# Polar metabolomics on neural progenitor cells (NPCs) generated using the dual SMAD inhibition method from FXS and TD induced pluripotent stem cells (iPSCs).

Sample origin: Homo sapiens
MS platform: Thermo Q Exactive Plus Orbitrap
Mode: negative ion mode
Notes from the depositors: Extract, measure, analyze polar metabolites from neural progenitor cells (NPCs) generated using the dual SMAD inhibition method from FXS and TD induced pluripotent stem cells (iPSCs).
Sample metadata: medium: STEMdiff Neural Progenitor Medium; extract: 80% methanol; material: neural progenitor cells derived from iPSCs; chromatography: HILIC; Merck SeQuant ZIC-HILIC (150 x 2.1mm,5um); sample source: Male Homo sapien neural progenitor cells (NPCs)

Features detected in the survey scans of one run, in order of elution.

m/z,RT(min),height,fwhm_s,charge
327.037,7.65,1.3e5,9,-
378.098,7.65,8.9e5,8,1
438.984,7.65,3.0e5,10,1
265.019,7.65,1.5e5,9,-
277.051,7.67,8.3e5,11,1
105.018,7.67,6.0e5,23,-
137.046,7.67,5.7e5,10,-
102.018,7.67,5.6e5,23,-
360.011,7.67,4.8e5,9,-
135.019,7.67,4.5e5,7,-
205.052,7.67,3.9e5,7,-
227.069,7.67,3.1e5,24,-
217.018,7.67,3.0e5,6,-
239.077,7.67,3.0e5,11,-
225.054,7.67,2.8e5,4,-
170.046,7.67,2.5e5,11,-
396.984,7.67,2.5e5,4,1
126.018,7.67,2.4e5,23,-
220.083,7.67,2.3e5,5,-
158.081,7.67,2.3e5,18,-
276.057,7.67,2.3e5,11,-
233.043,7.67,2.1e5,4,-
252.066,7.67,1.9e5,14,-
256.084,7.67,1.8e5,14,-
243.065,7.67,1.8e5,14,-
243.026,7.67,1.8e5,7,-
291.961,7.67,1.7e5,5,-
79.029,7.67,1.6e5,17,-
238.109,7.67,1.6e5,4,-
293.958,7.67,1.5e5,6,-
270.898,7.67,1.4e5,11,-
387.004,7.67,1.4e5,9,-
405.014,7.67,1.3e5,6,-
375.102,7.68,8.8e5,5,1
255.997,7.68,6.0e5,7,-
397.084,7.68,4.8e5,4,-
236.012,7.68,4.2e5,7,-
471.079,7.68,3.8e5,6,1
396.115,7.68,3.1e5,7,-
412.073,7.68,2.7e5,6,-
470.083,7.68,2.3e5,6,-
397.071,7.68,2.0e5,4,1
344.075,7.68,1.7e5,6,-
293.081,7.68,1.3e5,10,-
208.985,7.70,1.3e6,30,-
160.841,7.70,1.1e6,10,-
111.007,7.70,1.0e6,53,-
237.124,7.70,8.4e5,39,1
116.034,7.70,6.9e5,37,-
363.110,7.70,6.3e5,8,-
112.984,7.70,5.3e5,24,-
88.003,7.70,5.2e5,17,-
146.045,7.70,5.1e5,10,-
112.987,7.70,4.5e5,17,-
210.982,7.70,4.2e5,31,-
206.030,7.70,3.5e5,24,-
190.035,7.70,3.5e5,11,-
198.038,7.70,3.0e5,11,-
507.056,7.70,2.8e5,7,1
419.066,7.70,2.3e5,6,-
313.956,7.70,2.1e5,4,-
463.094,7.70,1.9e5,6,-
257.994,7.70,1.9e5,6,-
315.953,7.70,1.7e5,6,-
329.153,7.70,1.7e5,13,-
103.039,7.70,1.6e5,7,-
375.090,7.70,1.4e5,7,-
294.179,7.70,1.4e5,51,-
258.982,7.70,1.4e5,6,-
368.124,7.70,1.3e5,16,-
496.148,7.70,2.4e5,9,1
162.838,7.72,8.8e5,11,-
369.121,7.72,4.5e5,14,1
132.867,7.72,4.3e5,34,-
169.833,7.72,3.2e5,6,-
134.864,7.72,2.7e5,13,-
167.836,7.72,2.7e5,9,-
403.082,7.72,1.4e5,6,-
366.058,7.72,1.6e5,7,-
427.126,7.72,1.6e5,14,-
245.079,7.72,1.5e5,24,-
160.051,7.74,8.1e5,23,-
197.807,7.74,7.3e5,10,-
195.810,7.74,6.1e5,9,-
199.804,7.74,3.9e5,7,-
172.070,7.74,1.6e5,10,-
382.075,7.74,1.6e5,14,-
132.039,7.74,1.5e5,9,-
137.054,7.74,1.4e5,6,-
201.078,7.77,5.4e5,24,-
293.010,7.77,4.6e5,20,1
165.018,7.77,1.5e5,14,-
160.061,7.79,9.9e5,16,-
142.050,7.79,8.2e5,21,-
159.030,7.79,3.4e5,24,-
169.051,7.79,2.9e5,17,-
213.078,7.79,2.2e5,27,-
172.051,7.79,2.1e5,7,-
190.062,7.79,1.9e5,16,-
122.024,7.79,1.9e5,33,-
201.089,7.79,1.7e5,7,-
178.006,7.79,1.7e5,6,-
197.082,7.79,1.5e5,7,-
137.071,7.79,1.3e5,8,-
74.023,7.81,1.2e6,30,-
192.066,7.81,6.7e5,23,-
347.075,7.81,6.4e5,14,-
213.089,7.81,5.3e5,31,-
176.009,7.81,4.9e5,9,-
119.034,7.81,3.8e5,34,-
174.078,7.81,3.5e5,24,-
211.001,7.81,3.4e5,11,-
686.101,7.81,2.9e5,10,1
170.996,7.81,2.3e5,27,-
349.072,7.81,2.0e5,15,-
259.091,7.81,1.9e5,6,-
109.003,7.81,1.5e5,13,-
126.055,7.81,1.5e5,6,-
136.014,7.81,1.4e5,7,-
180.041,7.81,1.4e5,14,-
299.118,7.81,1.4e5,10,-
164.057,7.81,1.3e5,11,-
93.044,7.81,1.3e5,7,-
306.100,7.82,3.5e5,10,-
377.002,7.82,2.3e5,9,1
193.065,7.84,7.6e5,8,-
299.025,7.84,3.7e5,9,-
187.097,7.84,1.7e5,14,-
382.104,7.84,5.4e5,10,-
298.114,7.86,1.3e6,10,-
353.090,7.86,5.5e5,10,-
271.103,7.86,3.0e5,8,-
357.142,7.86,2.7e5,12,1
211.083,7.86,2.6e5,13,-
182.963,7.86,1.7e5,24,-
352.094,7.86,1.4e5,10,-
331.555,7.88,2.5e5,11,-
190.017,7.88,1.8e5,6,-
141.066,7.88,1.5e5,13,-
197.092,7.88,1.3e5,11,-
153.066,7.88,1.3e5,6,-
188.020,7.91,6.5e5,10,-
212.065,7.91,1.7e5,11,-
242.052,7.91,1.4e5,8,-
106.048,7.91,1.3e5,8,-
310.126,7.93,7.7e5,10,1
387.165,7.93,5.6e5,7,1
283.114,7.93,5.5e5,7,1
292.073,7.93,4.7e5,8,-
197.021,7.93,4.1e5,11,-
445.083,7.93,2.8e5,21,1
89.042,7.93,2.6e5,11,-
224.065,7.93,1.3e5,10,-
318.096,7.95,1.1e6,10,1
242.080,7.95,6.0e5,11,1
256.096,7.95,5.5e5,10,-
217.072,7.95,2.5e5,31,-
215.043,7.95,2.2e5,7,-
282.065,7.95,2.0e5,17,-
172.051,7.95,1.9e5,6,-
194.056,7.95,1.8e5,10,-
147.055,7.95,1.7e5,6,-
329.108,7.98,4.2e5,8,1
234.015,7.98,3.3e5,11,-
217.037,7.98,2.3e5,11,-
102.055,7.98,1.6e5,21,-
328.117,7.98,1.4e5,13,-
95.012,7.98,1.4e5,16,-
205.052,7.98,1.3e5,13,-
547.169,7.98,5.5e5,16,-
351.090,7.98,2.1e5,6,-
71.012,8.00,1.2e6,20,-
147.029,8.00,7.5e5,32,-
116.070,8.00,7.3e5,99,-
85.028,8.00,6.8e5,42,-
143.034,8.00,3.8e5,31,-
433.160,8.00,2.6e5,7,1
236.012,8.00,1.5e5,7,-
546.173,8.00,1.5e5,14,-
329.096,8.00,1.4e5,7,-
255.997,8.00,1.3e5,11,-
130.086,8.03,1.1e6,68,-
358.008,8.03,8.7e5,10,-
375.102,8.03,8.2e5,8,1
198.038,8.03,7.0e5,10,-
72.992,8.03,3.2e5,38,-
397.082,8.03,3.0e5,10,-
115.014,8.03,3.0e5,7,-
140.034,8.03,2.4e5,10,-
84.019,8.03,2.3e5,6,-
357.011,8.03,2.3e5,10,-
76.003,8.03,2.1e5,7,-
90.970,8.03,2.0e5,54,-
94.040,8.03,1.9e5,16,-
277.033,8.03,1.5e5,10,-
398.076,8.03,3.2e5,10,-
434.097,8.03,2.8e5,8,-
361.107,8.03,2.7e5,7,1
378.102,8.03,1.9e5,8,1
382.551,8.03,1.7e5,11,-
